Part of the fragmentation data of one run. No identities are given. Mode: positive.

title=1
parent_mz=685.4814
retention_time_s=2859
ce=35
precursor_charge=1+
# ProductMz	rel. int.
283.3530	0.103
286.1165	0.271
293.2029	0.193
317.3181	0.525
349.2454	0.079
385.4137	0.056
403.4174	0.045
421.3362	0.123
425.1566	0.313
473.6938	0.266
474.4155	0.171
573.5241	1.000
587.4673	0.367
591.5552	0.280
597.8321	0.108
605.6465	0.312
625.1904	0.121
626.1893	0.165
627.4262	0.261
652.8090	0.187
666.7736	0.107
667.5862	0.088

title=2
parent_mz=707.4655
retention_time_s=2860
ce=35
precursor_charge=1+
# ProductMz	rel. int.
401.4554	0.012
429.2932	0.018
447.2561	0.013
461.5212	0.011
487.4332	0.011
503.4571	0.013
518.9918	0.016
521.4750	0.039
539.4914	0.017
559.6717	0.015
573.4926	0.019
577.5762	0.042
595.4063	1.000
609.3633	0.029
613.4037	0.051
651.7458	0.022
675.2997	0.014
690.1341	0.013

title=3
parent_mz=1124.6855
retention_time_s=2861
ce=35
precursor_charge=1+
# ProductMz	rel. int.
863.4165	0.021
864.4572	0.023
881.4592	0.010
882.4590	0.011
898.5005	0.017
899.6241	0.018
948.6785	0.012
949.6141	0.014
994.6162	0.059
995.6042	0.073
1037.7102	0.023
1038.7107	0.032
1061.6931	0.011
1062.7598	0.013
1065.6636	0.740
1066.6399	1.000
1067.6017	0.016
1095.6458	0.027
1096.7200	0.036
1105.6949	0.173
1106.6294	0.251

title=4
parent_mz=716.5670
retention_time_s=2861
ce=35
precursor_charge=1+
# ProductMz	rel. int.
404.3834	0.104
453.1776	0.441
459.3729	0.160
503.2421	0.174
554.0712	1.000
554.7310	0.695
573.2956	0.289
575.3776	0.126
586.5135	0.411
591.3663	0.642
604.3229	0.551
618.2361	0.671
621.4542	0.372
684.1185	0.281
688.8871	0.441
689.6129	0.383
698.5093	0.681

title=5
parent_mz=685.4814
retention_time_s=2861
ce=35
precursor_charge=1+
# ProductMz	rel. int.
223.1924	0.142
273.1980	0.333
316.6833	0.316
341.0205	0.100
369.4476	0.090
372.1445	0.175
426.4886	0.328
555.3662	0.121
558.9688	0.154
573.3745	1.000
587.5204	0.821
597.8056	0.323
605.4756	0.091
626.3528	0.169
635.5101	0.158
641.3984	0.177
643.6015	0.102
648.4835	0.258
653.1281	0.551
666.4362	0.248
667.4794	0.550
669.3778	0.143

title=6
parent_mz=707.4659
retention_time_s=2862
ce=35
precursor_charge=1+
# ProductMz	rel. int.
357.4266	0.018
369.3773	0.012
423.4047	0.013
451.4692	0.010
498.4028	0.012
499.2563	0.015
521.6212	0.015
525.3893	0.019
539.5494	0.020
559.5261	0.016
573.3604	0.016
577.2984	0.011
593.7730	0.014
595.5217	1.000
609.3664	0.015
613.5676	0.087
671.3696	0.021
675.4966	0.028
689.3091	0.015

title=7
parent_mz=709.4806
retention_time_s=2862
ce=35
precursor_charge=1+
# ProductMz	rel. int.
353.3604	0.027
376.3911	0.043
379.2971	0.035
429.1465	0.090
453.2837	0.021
468.2490	0.032
488.3831	0.048
500.1144	0.088
522.7368	0.033
535.4337	0.032
559.0620	0.022
575.3726	0.079
581.4724	0.050
592.4740	0.029
595.1650	0.033
596.7248	0.309
597.4383	1.000
611.4074	0.062
615.6495	0.026
625.4099	0.025
629.5235	0.032
690.8401	0.057

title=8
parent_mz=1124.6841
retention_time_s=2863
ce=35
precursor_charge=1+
# ProductMz	rel. int.
863.3601	0.014
864.6333	0.019
898.4636	0.013
899.5837	0.016
949.6161	0.015
994.5668	0.047
995.6340	0.072
1037.8037	0.025
1038.6100	0.040
1061.6624	0.012
1062.6404	0.018
1065.6697	0.560
1066.6323	1.000
1067.5874	0.027
1095.6191	0.022
1096.6062	0.036
1105.6508	0.104
1106.6494	0.283

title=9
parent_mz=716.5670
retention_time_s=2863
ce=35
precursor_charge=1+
# ProductMz	rel. int.
295.2512	0.304
392.2676	0.224
456.3828	0.453
461.4678	0.904
477.1840	0.167
479.2772	0.213
536.5923	0.335
554.3250	0.280
565.4764	0.361
573.2194	1.000
575.1899	0.184
604.2889	0.128
618.5045	0.537
636.5165	0.348
685.0444	0.550
695.8699	0.213
698.2148	0.611
699.9157	0.823

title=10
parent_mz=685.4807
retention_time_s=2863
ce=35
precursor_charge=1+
# ProductMz	rel. int.
317.2296	0.452
320.1320	0.100
349.3530	0.110
377.0219	0.077
404.8353	0.145
429.2354	0.196
460.4108	0.208
527.4268	0.087
549.0671	0.094
573.4212	1.000
584.9456	0.090
587.7180	0.360
593.3229	0.106
599.4799	0.085
600.5956	0.271
602.7381	0.180
609.3209	0.197
622.4780	0.345
625.3419	0.268
627.5266	0.143
653.5052	0.145
667.7224	0.177

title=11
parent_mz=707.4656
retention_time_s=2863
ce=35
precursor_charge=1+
# ProductMz	rel. int.
275.3192	0.014
311.0419	0.011
317.3861	0.024
347.3591	0.028
351.1059	0.020
353.8025	0.020
371.3756	0.010
460.0703	0.012
469.1261	0.012
503.5985	0.011
507.1776	0.021
511.5422	0.012
521.1949	0.050
539.3768	0.024
551.2375	0.012
577.5289	0.011
595.4904	1.000
609.2507	0.050
613.5982	0.051
641.4749	0.011
689.4039	0.011
690.5746	0.010

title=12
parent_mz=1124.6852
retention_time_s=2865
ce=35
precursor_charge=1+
# ProductMz	rel. int.
863.7406	0.013
864.6263	0.024
899.5387	0.016
994.6841	0.021
995.5410	0.063
1037.6626	0.014
1038.5994	0.046
1062.7711	0.022
1065.7712	0.353
1066.6422	1.000
1067.6287	0.025
1096.5918	0.045
1105.6954	0.066
1106.6251	0.255

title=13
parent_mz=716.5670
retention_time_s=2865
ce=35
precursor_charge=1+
# ProductMz	rel. int.
266.0534	0.131
415.2894	0.394
495.4963	0.614
548.5808	0.500
554.3200	0.782
573.4117	1.000
603.0369	0.342
604.5049	0.301
618.3849	0.067
654.2889	0.104
675.6205	0.231
685.5615	0.492
688.2829	0.324

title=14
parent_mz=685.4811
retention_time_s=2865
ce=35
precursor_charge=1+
# ProductMz	rel. int.
326.3964	0.178
347.3976	0.339
360.1483	0.120
379.1445	0.142
384.4730	0.349
406.3591	0.253
471.5045	0.118
473.2684	0.155
485.0851	0.248
499.2841	0.178
572.8597	0.300
587.5251	1.000
597.3441	0.148
599.2125	0.606
605.6399	0.292
625.0963	0.161
626.3096	0.632
635.0208	0.143
644.3868	0.380
653.3028	0.217
654.2635	0.397
667.5129	0.161

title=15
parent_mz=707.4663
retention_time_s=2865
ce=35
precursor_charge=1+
# ProductMz	rel. int.
351.7361	0.010
436.2814	0.011
449.2455	0.015
471.3363	0.010
495.2388	0.010
509.3444	0.015
539.5131	0.037
573.4611	0.044
577.6647	0.022
595.4903	1.000
609.3565	0.033
610.0134	0.015
613.5253	0.045
627.5370	0.018
689.4316	0.026

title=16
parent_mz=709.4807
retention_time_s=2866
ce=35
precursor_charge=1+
# ProductMz	rel. int.
299.1381	0.014
317.3314	0.023
397.2679	0.011
411.3560	0.015
429.2147	0.013
466.0616	0.011
467.3090	0.011
486.4032	0.011
499.7556	0.010
523.5695	0.038
575.4855	0.022
579.6099	0.014
595.9083	0.031
597.4288	1.000
598.2337	0.018
611.4487	0.033
677.5084	0.011
691.1461	0.058

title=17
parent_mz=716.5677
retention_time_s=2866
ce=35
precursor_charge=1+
# ProductMz	rel. int.
326.3880	0.301
393.1271	0.207
448.1652	0.071
452.2786	0.385
467.5176	0.351
505.3458	0.334
554.4866	1.000
573.2521	0.514
618.4299	0.556
698.5318	0.437

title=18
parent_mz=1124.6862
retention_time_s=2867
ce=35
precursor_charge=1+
# ProductMz	rel. int.
863.4486	0.021
864.5016	0.021
881.5229	0.011
898.6255	0.016
899.6842	0.011
994.5841	0.077
995.6464	0.056
1037.6173	0.034
1038.6414	0.045
1061.7205	0.013
1062.8877	0.015
1065.6646	0.839
1066.5881	1.000
1067.6016	0.012
1095.6692	0.028
1096.6307	0.038
1105.6460	0.196
1106.6011	0.260

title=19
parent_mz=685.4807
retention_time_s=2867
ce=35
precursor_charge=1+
# ProductMz	rel. int.
261.2753	0.276
287.2943	0.286
317.2361	0.518
373.0168	0.208
394.2164	0.268
425.3874	0.474
428.7758	0.203
445.3792	0.325
447.3589	0.432
473.2673	0.215
486.3739	0.196
512.1050	0.282
573.3538	1.000
583.2586	0.451
587.5112	0.465
605.7781	0.300
625.3210	0.305
639.4712	0.181
649.3450	0.216
653.1170	0.230
665.5591	0.242
667.4183	0.448

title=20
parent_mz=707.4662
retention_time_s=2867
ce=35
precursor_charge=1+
# ProductMz	rel. int.
367.2664	0.065
391.4641	0.043
397.3513	0.024
403.2983	0.062
405.4457	0.019
417.2915	0.046
425.0521	0.020
451.2842	0.034
460.2302	0.020
469.4880	0.026
521.4177	0.035
535.8801	0.018
570.2927	0.034
571.4650	0.021
573.5056	0.042
577.3780	0.043
595.5617	1.000
609.4459	0.060
613.4681	0.045
663.2495	0.029
688.7237	0.037
689.4660	0.054

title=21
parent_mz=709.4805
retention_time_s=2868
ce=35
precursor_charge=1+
# ProductMz	rel. int.
329.3096	0.039
352.3330	0.104
428.8623	0.052
448.2275	0.047
449.3488	0.033
471.3996	0.042
473.4827	0.051
501.3908	0.056
506.1646	0.055
507.3200	0.054
509.3717	0.088
533.3142	0.056
596.5003	0.130
597.3889	1.000
598.0828	0.094
611.5114	0.181
614.5483	0.070
637.3181	0.032
638.4273	0.089
646.3009	0.036
667.3216	0.061
691.5740	0.119

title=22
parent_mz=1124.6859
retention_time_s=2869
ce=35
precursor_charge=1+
# ProductMz	rel. int.
863.4578	0.022
864.5123	0.016
881.7043	0.012
898.5889	0.020
899.6351	0.014
948.6010	0.011
949.6848	0.010
994.5510	0.083
995.5820	0.071
1037.6901	0.035
1038.6691	0.035
1061.7996	0.012
1062.8667	0.012
1065.6470	0.851
1066.5861	1.000
1067.5840	0.020
1095.5669	0.029
1096.6719	0.035
1105.5792	0.189
1106.6138	0.265

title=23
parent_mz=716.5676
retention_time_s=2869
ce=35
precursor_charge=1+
# ProductMz	rel. int.
492.3277	0.136
532.7143	0.423
554.5552	0.691
573.4238	1.000
618.6363	0.333
629.0706	0.382
647.0555	0.194
648.3046	0.381
666.7551	0.109
685.3937	0.591
698.9641	0.591

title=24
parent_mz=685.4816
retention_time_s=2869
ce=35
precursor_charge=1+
# ProductMz	rel. int.
311.2567	0.157
317.3041	0.316
371.3123	0.349
375.2178	0.162
405.3540	0.295
408.8115	0.157
429.0943	0.251
447.3416	0.418
467.5656	0.232
556.2917	0.130
573.3880	0.846
587.5214	1.000
591.8663	0.186
605.7509	0.220
611.5734	0.085
626.3592	0.505
635.4788	0.377
641.4336	0.427
642.5396	0.492
653.5183	0.154
666.3994	0.119
668.4156	0.234

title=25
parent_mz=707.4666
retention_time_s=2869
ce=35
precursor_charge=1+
# ProductMz	rel. int.
261.3217	0.019
265.1497	0.031
278.2467	0.028
279.0908	0.065
283.2701	0.035
300.9771	0.030
350.4146	0.027
352.2936	0.049
395.4366	0.031
411.2975	0.023
447.2590	0.049
451.1617	0.035
469.3428	0.042
498.5009	0.019
508.4031	0.028
517.5519	0.026
520.8171	0.034
573.5515	0.060
595.4713	1.000
609.4049	0.059
613.4033	0.033
689.3432	0.054

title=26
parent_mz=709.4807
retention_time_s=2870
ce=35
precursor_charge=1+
# ProductMz	rel. int.
241.1897	0.021
262.1015	0.033
391.0933	0.028
421.9346	0.019
453.1464	0.023
470.9706	0.040
497.4792	0.020
499.3446	0.021
510.0847	0.036
514.3099	0.033
575.6520	0.072
579.6353	0.036
581.3990	0.040
592.4196	0.038
596.5222	0.207
597.5378	1.000
610.7853	0.029
611.6144	0.030
614.7701	0.038
620.5056	0.028
629.5311	0.023
691.4994	0.095

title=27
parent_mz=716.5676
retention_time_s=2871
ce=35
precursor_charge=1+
# ProductMz	rel. int.
277.2680	0.130
432.3486	0.904
434.4810	0.293
440.4362	0.764
459.1998	0.172
461.1635	0.252
466.8195	0.134
484.7337	0.396
504.4168	0.378
544.5745	0.229
554.3325	0.463
572.7375	0.594
601.2383	0.324
603.1636	0.403
604.4453	0.152
615.4769	0.232
618.4450	0.842
645.7225	0.288
698.4382	1.000

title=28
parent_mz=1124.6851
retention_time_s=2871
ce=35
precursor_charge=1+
# ProductMz	rel. int.
863.5533	0.012
864.5726	0.017
898.5509	0.010
899.4690	0.013
948.8835	0.010
994.5337	0.041
995.5719	0.080
1037.6436	0.015
1038.7065	0.037
1062.6067	0.011
1065.6497	0.480
1066.6399	1.000
1067.5480	0.019
1095.6703	0.012
1096.6039	0.042
1105.8424	0.131
1106.6763	0.219

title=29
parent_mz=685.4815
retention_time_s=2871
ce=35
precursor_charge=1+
# ProductMz	rel. int.
263.0495	0.088
317.3605	0.365
366.7808	0.079
373.0557	0.161
388.1346	0.119
425.2784	0.533
433.5009	0.056
471.3278	0.107
499.3785	0.128
512.7270	0.452
552.9788	0.179
573.3884	0.406
587.4963	1.000
591.4876	0.323
601.4676	0.105
605.6689	0.577
611.2821	0.115
625.3668	0.330
626.9703	0.514
648.4128	0.201
653.2989	0.116
667.2635	0.184

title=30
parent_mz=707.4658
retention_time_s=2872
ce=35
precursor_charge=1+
# ProductMz	rel. int.
300.8802	0.040
369.6686	0.053
402.2230	0.045
403.4939	0.026
447.3748	0.030
465.4235	0.038
481.4089	0.031
499.4525	0.077
517.3827	0.026
521.1788	0.053
525.6345	0.027
545.4401	0.025
559.4009	0.040
577.9469	0.041
593.5617	0.037
594.9595	0.091
595.5752	1.000
609.4548	0.256
610.9388	0.034
613.5586	0.097
676.5497	0.054
690.7743	0.027

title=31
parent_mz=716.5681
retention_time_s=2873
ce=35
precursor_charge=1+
# ProductMz	rel. int.
264.1637	0.112
465.4490	0.105
491.4306	0.096
492.4776	0.492
536.7673	0.115
554.4849	1.000
573.4203	0.723
575.7924	0.157
603.8519	0.364
604.8056	0.230
617.4276	0.115
618.7048	0.181
650.1440	0.090
680.7775	0.073
698.8790	0.304
699.7568	0.407

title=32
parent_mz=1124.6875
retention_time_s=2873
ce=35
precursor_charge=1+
# ProductMz	rel. int.
863.6248	0.014
864.4930	0.022
899.6229	0.016
949.5490	0.013
994.6075	0.020
995.5946	0.066
1038.3833	0.044
1062.6459	0.021
1065.7832	0.323
1066.6377	1.000
1067.6632	0.020
1096.7357	0.037
1105.8629	0.067
1106.6467	0.273

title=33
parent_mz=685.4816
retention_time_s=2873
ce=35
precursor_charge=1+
# ProductMz	rel. int.
261.3080	0.342
365.2636	0.369
425.3754	0.194
429.3047	0.139
461.4211	0.170
473.0188	0.230
475.1539	0.302
485.1171	0.128
541.3708	0.265
569.2097	0.139
573.6036	0.727
575.5053	0.504
587.6573	0.700
593.3483	0.153
599.4723	0.440
600.7184	0.306
605.3962	0.375
621.6009	0.260
625.5839	0.239
627.5955	0.356
639.5109	0.613
667.5410	1.000

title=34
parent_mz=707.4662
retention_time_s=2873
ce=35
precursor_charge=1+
# ProductMz	rel. int.
320.0986	0.018
365.3391	0.018
378.3062	0.021
385.2115	0.019
419.3721	0.022
429.2607	0.016
479.7178	0.020
521.6757	0.025
531.7288	0.026
537.4808	0.028
538.3041	0.017
551.7621	0.017
559.4649	0.065
563.4595	0.018
572.9915	0.024
573.6669	0.018
577.2242	0.036
595.4453	1.000
597.1703	0.037
609.4012	0.071
613.6184	0.041
690.5094	0.065

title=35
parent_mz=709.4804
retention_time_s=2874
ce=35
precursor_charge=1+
# ProductMz	rel. int.
327.2375	0.068
352.3451	0.056
388.8070	0.023
397.4175	0.062
418.3428	0.042
429.2441	0.027
447.2445	0.035
471.3716	0.074
500.6667	0.068
505.1757	0.032
510.4435	0.035
548.5518	0.039
592.5004	0.034
595.6414	0.031
597.0675	0.436
597.6926	1.000
603.3404	0.026
611.4876	0.209
629.4943	0.123
638.4161	0.155
672.5556	0.046
691.2545	0.126

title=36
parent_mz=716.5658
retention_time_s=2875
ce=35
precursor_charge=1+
# ProductMz	rel. int.
307.0665	0.103
465.2064	0.607
466.3889	0.349
491.3279	0.616
492.2568	1.000
492.9250	0.045
518.4312	0.126
519.4045	0.167
554.5206	0.503
575.6069	0.306
618.3550	0.275
630.6472	0.170
688.6319	0.109
699.9177	0.075

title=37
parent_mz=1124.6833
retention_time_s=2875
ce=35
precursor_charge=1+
# ProductMz	rel. int.
863.5260	0.019
864.5376	0.024
899.5836	0.012
949.6511	0.016
967.6476	0.013
994.5291	0.040
995.6606	0.072
1037.5621	0.017
1038.6184	0.042
1061.6887	0.011
1062.7677	0.023
1065.6304	0.495
1066.5997	1.000
1067.2515	0.014
1067.8542	0.016
1095.6506	0.019
1096.7261	0.037
1105.8566	0.123
1106.6785	0.224

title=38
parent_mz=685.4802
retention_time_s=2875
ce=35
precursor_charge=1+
# ProductMz	rel. int.
292.2509	0.212
313.2114	0.298
313.8787	0.087
317.3198	0.135
330.1332	0.091
332.6599	0.096
347.0301	0.265
349.3489	0.221
365.3982	0.086
388.6768	0.158
391.2699	0.103
411.2285	0.081
472.3264	0.193
473.3570	0.068
499.6741	0.060
549.2911	0.097
562.5931	0.307
573.5132	1.000
592.6849	0.274
625.6297	0.182
627.5411	0.121
667.7685	0.288

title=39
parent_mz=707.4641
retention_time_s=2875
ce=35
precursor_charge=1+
# ProductMz	rel. int.
345.1802	0.043
361.4478	0.021
379.0621	0.043
417.3929	0.031
461.4034	0.024
489.4301	0.020
493.8381	0.022
509.5215	0.028
573.6327	0.090
575.2996	0.021
577.2498	0.050
595.4241	1.000
609.1658	0.076
609.7882	0.023
613.4605	0.079
629.4402	0.020
647.5191	0.046
648.1876	0.037
671.2704	0.026
675.4241	0.024
688.2347	0.034
689.4672	0.032

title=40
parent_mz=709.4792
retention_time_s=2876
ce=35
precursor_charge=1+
# ProductMz	rel. int.
343.1913	0.047
357.2686	0.053
361.0574	0.061
373.1742	0.067
416.3429	0.044
421.4426	0.081
452.2169	0.144
485.2884	0.051
497.9429	0.062
499.0778	0.046
500.4591	0.057
505.3149	0.082
541.7132	0.072
592.3268	0.047
593.3887	0.044
597.2938	1.000
611.5266	0.126
638.5041	0.089
639.7624	0.042
690.5959	0.077
691.2731	0.140
692.0325	0.079

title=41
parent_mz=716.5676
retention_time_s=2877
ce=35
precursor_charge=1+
# ProductMz	rel. int.
428.8911	0.189
431.3660	0.134
448.7250	0.087
466.2686	0.398
476.7412	0.111
491.4096	0.155
492.2500	1.000
493.1498	0.750
575.3886	0.056
586.6344	0.215
596.3872	0.154
604.3998	0.535
608.4035	0.082
661.4531	0.134

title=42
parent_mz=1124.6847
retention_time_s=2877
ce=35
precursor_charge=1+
# ProductMz	rel. int.
863.5342	0.018
864.4963	0.021
898.5048	0.021
899.5741	0.011
948.7411	0.014
949.6387	0.013
994.5352	0.080
995.6143	0.072
1037.7291	0.038
1038.6825	0.044
1062.8873	0.013
1065.6918	1.000
1066.6392	0.994
1067.6338	0.021
1095.6572	0.036
1096.6543	0.046
1105.6536	0.196
1106.6223	0.254

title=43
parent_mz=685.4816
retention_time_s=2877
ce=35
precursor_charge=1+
# ProductMz	rel. int.
314.0825	0.119
314.9505	0.202
327.2636	0.225
331.3325	0.220
332.0316	0.076
348.1566	0.069
356.2335	0.202
429.4865	0.065
513.6610	0.138
514.4295	0.247
573.3572	1.000
583.1497	0.280
586.1331	0.064
587.3748	0.888
591.4839	0.192
605.1884	0.376
626.2804	0.246
627.4272	0.278
641.4854	0.138
653.2143	0.117
667.1237	0.148
668.4470	0.099

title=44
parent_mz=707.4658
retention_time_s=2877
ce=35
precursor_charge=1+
# ProductMz	rel. int.
341.0969	0.011
361.1835	0.028
379.4429	0.029
415.3218	0.014
419.3377	0.015
447.2313	0.013
451.4048	0.027
455.4304	0.022
499.3673	0.016
503.4286	0.027
517.0620	0.020
521.5391	0.021
536.2661	0.017
567.7254	0.037
573.5624	0.035
583.3857	0.024
595.4934	1.000
601.2917	0.022
609.2430	0.089
613.6887	0.034
626.9606	0.015
676.6428	0.016

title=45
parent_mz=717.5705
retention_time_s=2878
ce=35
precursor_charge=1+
# ProductMz	rel. int.
268.2831	0.064
364.9747	0.103
370.9841	0.240
466.3937	0.173
467.5615	0.069
476.3708	0.099
492.9767	0.318
505.3688	0.259
535.6613	0.091
539.5463	0.117
554.6483	0.063
574.3307	0.295
576.3441	0.447
597.7344	0.183
605.3340	0.547
619.4698	1.000
633.3116	0.059
658.5563	0.073
689.0351	0.050
699.3546	0.215

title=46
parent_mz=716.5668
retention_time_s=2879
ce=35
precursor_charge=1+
# ProductMz	rel. int.
226.8282	0.075
245.2002	0.061
405.3240	0.084
416.8043	0.046
432.4866	0.046
465.3519	0.050
466.2676	0.523
484.8444	0.054
491.4576	0.727
492.3385	1.000
493.3470	0.498
503.2125	0.143
544.4086	0.100
547.7304	0.119
554.7659	0.139
575.8997	0.145
604.5854	0.211
618.6206	0.186
655.4943	0.079
681.1817	0.143
684.4214	0.042
698.3776	0.329

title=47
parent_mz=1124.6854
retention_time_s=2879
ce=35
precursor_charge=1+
# ProductMz	rel. int.
863.3988	0.013
864.4183	0.023
898.5846	0.014
899.5822	0.016
994.6050	0.042
995.7308	0.062
1037.6326	0.023
1038.6548	0.035
1062.7388	0.016
1065.6840	0.612
1066.6499	1.000
1067.6088	0.024
1095.6469	0.025
1096.6713	0.037
1105.6382	0.135
1106.6580	0.251

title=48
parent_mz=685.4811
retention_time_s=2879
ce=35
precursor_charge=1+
# ProductMz	rel. int.
281.3451	0.378
317.3374	0.497
320.2824	0.365
334.0634	0.121
372.1952	0.535
425.0969	0.163
426.2899	0.449
432.5141	0.072
449.5057	0.107
558.3655	0.142
573.4215	0.787
582.0920	0.079
587.6011	1.000
591.1365	0.149
599.7622	0.485
605.6810	0.262
627.5110	0.072
630.2084	0.302
667.5583	0.690

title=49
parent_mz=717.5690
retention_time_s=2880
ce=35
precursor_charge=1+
# ProductMz	rel. int.
281.0879	0.182
291.3192	0.092
413.6740	0.138
416.1941	0.113
433.1900	0.287
443.3558	0.112
466.2821	0.471
479.2099	0.169
481.3091	0.070
492.0922	0.224
493.3078	0.557
503.1323	0.124
555.4173	0.388
571.7178	0.136
587.3265	0.194
605.7151	0.140
611.6857	0.071
618.6425	0.381
619.5656	1.000
647.1131	0.092
701.5613	0.172
702.5518	0.088

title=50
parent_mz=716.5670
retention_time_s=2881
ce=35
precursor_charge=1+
# ProductMz	rel. int.
262.2896	0.068
359.2776	0.221
380.2802	0.107
397.2046	0.039
404.2267	0.143
465.8561	0.125
466.5541	0.057
491.3343	0.840
492.2675	1.000
554.5565	0.146
573.5271	0.326
598.7604	0.136
604.4324	0.470
618.1229	0.200
618.8064	0.269
646.2073	0.051
684.8276	0.115

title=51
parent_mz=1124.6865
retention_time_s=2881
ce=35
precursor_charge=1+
# ProductMz	rel. int.
863.5991	0.025
864.5990	0.024
898.6266	0.014
899.5643	0.012
948.6440	0.013
949.7021	0.014
994.5533	0.077
995.6011	0.069
1037.6816	0.035
1038.6812	0.044
1061.7319	0.013
1062.6637	0.014
1065.6958	1.000
1066.6323	0.997
1067.6255	0.016
1095.5563	0.029
1096.6160	0.041
1105.6309	0.222
1106.6091	0.256

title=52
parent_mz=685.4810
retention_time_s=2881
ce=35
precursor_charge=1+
# ProductMz	rel. int.
205.1629	0.056
294.1472	0.107
364.3353	0.104
372.7992	0.133
394.3934	0.132
405.1055	0.102
409.3884	0.064
422.7195	0.072
429.2203	0.116
441.3648	0.055
461.1361	0.173
473.0890	0.212
476.1880	0.167
524.1120	0.075
573.3782	1.000
587.2746	0.136
591.4192	0.054
605.8306	0.088
626.2963	0.058
642.5726	0.076
653.4255	0.271
667.3008	0.399

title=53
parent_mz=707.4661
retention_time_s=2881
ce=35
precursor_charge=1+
# ProductMz	rel. int.
303.3145	0.045
315.3078	0.026
352.3807	0.022
377.9617	0.026
391.1986	0.043
451.0668	0.049
469.0633	0.054
507.4995	0.045
513.1647	0.020
521.7419	0.043
526.5928	0.029
539.7482	0.020
568.3842	0.022
573.9178	0.027
577.6451	0.025
587.7925	0.017
595.4003	1.000
609.4972	0.127
613.5818	0.148
635.2816	0.037
689.5023	0.093
690.2640	0.050

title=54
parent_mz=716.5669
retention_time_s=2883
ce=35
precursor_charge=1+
# ProductMz	rel. int.
282.9561	0.031
422.8184	0.028
431.9404	0.028
465.2100	0.101
466.2839	0.681
467.3573	0.064
491.3047	1.000
492.2786	0.854
493.4911	0.096
529.2817	0.064
535.3197	0.028
554.6918	0.303
573.3478	0.071
576.8176	0.035
604.2838	0.258
618.4161	0.030
670.8674	0.046
684.2164	0.046
688.6021	0.050
698.3000	0.069
699.8986	0.123

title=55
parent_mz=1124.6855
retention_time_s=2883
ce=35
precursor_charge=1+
# ProductMz	rel. int.
863.5089	0.015
864.5360	0.026
898.6963	0.010
899.6245	0.017
949.5576	0.014
994.5503	0.038
995.6035	0.072
1037.6409	0.022
1038.7439	0.048
1062.6598	0.021
1065.7238	0.442
1066.6526	1.000
1067.6361	0.014
1095.5476	0.012
1096.6442	0.050
1105.7731	0.099
1106.6284	0.240

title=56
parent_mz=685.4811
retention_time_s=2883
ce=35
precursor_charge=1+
# ProductMz	rel. int.
236.0184	0.205
293.2905	0.095
347.1639	0.193
349.3515	0.194
394.4380	0.209
420.3868	0.090
425.2217	0.360
432.3589	0.224
440.3106	0.187
473.2318	0.177
481.2140	0.324
499.3769	0.266
521.5536	0.186
559.5862	0.075
573.1758	0.233
584.3348	0.177
587.3796	1.000
605.6129	0.234
627.3958	0.150
667.3497	0.235

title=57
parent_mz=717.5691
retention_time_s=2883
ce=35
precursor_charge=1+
# ProductMz	rel. int.
223.1398	0.400
267.3110	0.130
381.1998	0.287
466.3939	0.351
480.4963	0.149
491.2711	0.279
492.2275	0.223
492.8442	0.315
493.4838	0.444
514.4271	0.224
518.4391	0.228
554.4675	0.164
562.5681	0.161
574.1822	0.352
574.8587	0.510
588.5676	0.406
604.4565	0.337
605.6020	0.764
619.6951	1.000
644.8057	0.180
690.4749	0.170
700.4494	0.394

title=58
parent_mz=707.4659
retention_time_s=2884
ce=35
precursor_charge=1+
# ProductMz	rel. int.
287.1585	0.046
337.1821	0.052
361.3856	0.052
393.4475	0.034
441.0914	0.030
447.3535	0.047
451.3523	0.073
498.2040	0.029
511.2250	0.032
531.3331	0.035
539.3409	0.037
541.0812	0.028
573.6334	0.047
595.4106	1.000
596.0256	0.050
609.5365	0.115
613.3118	0.036
613.9388	0.037
634.3394	0.029
677.4075	0.120
688.9489	0.031
690.0611	0.032

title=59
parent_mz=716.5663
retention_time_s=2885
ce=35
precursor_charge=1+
# ProductMz	rel. int.
285.2534	0.175
364.9939	0.127
466.1226	0.291
467.2264	0.071
491.2670	0.394
492.1465	0.780
503.5621	0.273
554.5532	0.431
565.4762	0.224
566.4846	0.401
573.3958	0.278
575.7217	0.376
604.2580	1.000
646.5060	0.347
670.2554	0.064
680.7764	0.627
697.4720	0.118
700.6880	0.196

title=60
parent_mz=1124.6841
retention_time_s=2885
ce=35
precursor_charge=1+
# ProductMz	rel. int.
863.5717	0.030
864.5728	0.018
881.5371	0.011
898.5193	0.022
899.6556	0.013
948.5592	0.014
994.5380	0.068
995.6243	0.073
1037.6315	0.035
1038.6135	0.040
1061.7552	0.014
1062.7529	0.015
1065.6418	1.000
1066.5847	0.987
1067.6829	0.018
1095.5431	0.033
1096.5928	0.036
1105.6198	0.218
1106.6147	0.272

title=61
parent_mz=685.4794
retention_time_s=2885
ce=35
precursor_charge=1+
# ProductMz	rel. int.
214.9540	0.407
264.1162	0.406
287.1431	0.154
350.0533	0.298
373.1159	0.299
397.3031	0.339
429.4244	0.302
446.2748	0.739
447.4092	0.095
473.3196	0.388
513.3842	1.000
524.1957	0.086
529.4210	0.316
572.9467	0.613
587.1761	0.447
597.1917	0.342
603.6963	0.120
625.4989	0.205
626.4216	0.442
632.4196	0.569
650.4791	0.291

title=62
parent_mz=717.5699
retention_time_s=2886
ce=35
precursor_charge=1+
# ProductMz	rel. int.
281.0253	0.183
317.6753	0.356
365.2499	0.362
379.1703	0.296
407.2012	0.471
429.8725	0.183
450.5236	0.350
491.3685	0.584
503.5435	0.189
555.4258	0.651
568.9645	0.288
573.3450	0.220
574.4185	0.794
599.3541	0.286
603.9554	0.483
605.6282	1.000
619.5861	0.736
645.6210	0.458
656.1293	0.274
673.9736	0.225
689.1814	0.185
699.5502	0.637

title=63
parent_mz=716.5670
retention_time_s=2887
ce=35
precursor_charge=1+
# ProductMz	rel. int.
324.3283	0.203
362.2642	0.098
437.5363	0.120
466.2465	0.145
492.2770	0.575
517.3741	0.098
536.6929	0.446
554.4521	1.000
567.3741	0.251
573.4629	0.483
586.6436	0.416
604.4285	0.289
605.5546	0.393
618.1022	0.525
699.2870	0.589
707.2938	0.143

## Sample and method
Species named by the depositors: Brassica oleracea var. capitata
MS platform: LTQ-FT (Thermo Fisher Scientific)
Sample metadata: cultivar: K7-705; tissue: leaf; organism: Brassica oleracea var. capitata
Study: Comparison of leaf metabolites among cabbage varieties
